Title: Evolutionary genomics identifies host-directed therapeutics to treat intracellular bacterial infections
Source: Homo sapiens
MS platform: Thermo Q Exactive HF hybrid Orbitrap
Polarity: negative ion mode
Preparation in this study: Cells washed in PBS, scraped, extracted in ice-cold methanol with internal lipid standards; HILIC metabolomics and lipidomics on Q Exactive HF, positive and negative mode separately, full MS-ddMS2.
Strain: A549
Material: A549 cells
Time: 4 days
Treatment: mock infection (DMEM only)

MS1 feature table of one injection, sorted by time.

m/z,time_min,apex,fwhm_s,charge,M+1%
734.5147,5.62,5.4e5,7,1,44
820.2893,5.62,4.0e5,4,-,-
612.5218,5.62,2.6e5,4,-,-
558.4663,5.62,2.4e5,4,-,-
740.3263,5.62,2.2e5,4,-,-
1547.1467,5.62,2.1e5,4,-,-
646.4828,5.62,1.7e5,5,-,-
552.5002,5.62,2.0e5,5,-,-
494.3602,5.62,1.8e5,7,-,-
301.7860,5.63,2.9e5,3,-,-
287.9944,5.63,2.7e5,31,-,-
437.2910,5.63,2.4e5,24,-,-
1558.1357,5.63,2.2e5,6,-,-
834.3047,5.64,5.3e5,4,1,36
1509.1117,5.64,2.3e5,4,-,-
1545.1637,5.64,1.7e5,4,-,-
772.2680,5.65,1.6e6,4,1,34
752.5245,5.65,1.5e6,4,1,47
282.2801,5.65,6.5e5,4,1,21
419.3898,5.65,3.7e5,8,-,-
416.3101,5.65,3.1e5,15,-,-
547.4855,5.65,2.3e5,3,-,-
1484.1004,5.65,1.9e5,5,-,-
1572.1659,5.65,1.7e5,4,-,-
809.5829,5.65,8.8e5,4,1,51
564.5003,5.65,5.5e5,4,-,-
550.4848,5.65,3.3e5,5,-,-
1482.0894,5.65,3.0e5,7,-,-
316.1042,5.65,2.1e5,4,-,-
465.3254,5.65,2.0e5,10,-,-
786.5674,5.66,1.6e6,6,1,57
783.5675,5.66,2.2e5,14,-,-
1535.1375,5.66,1.8e5,6,-,-
358.1513,5.67,8.4e5,33,-,-
1544.1598,5.67,2.4e5,5,-,-
415.3068,5.67,1.1e6,450,-,-
1483.0923,5.67,2.9e5,7,-,-
1546.1505,5.67,1.9e5,6,-,-
798.5670,5.68,7.6e5,4,-,-
790.2784,5.68,4.9e5,3,-,-
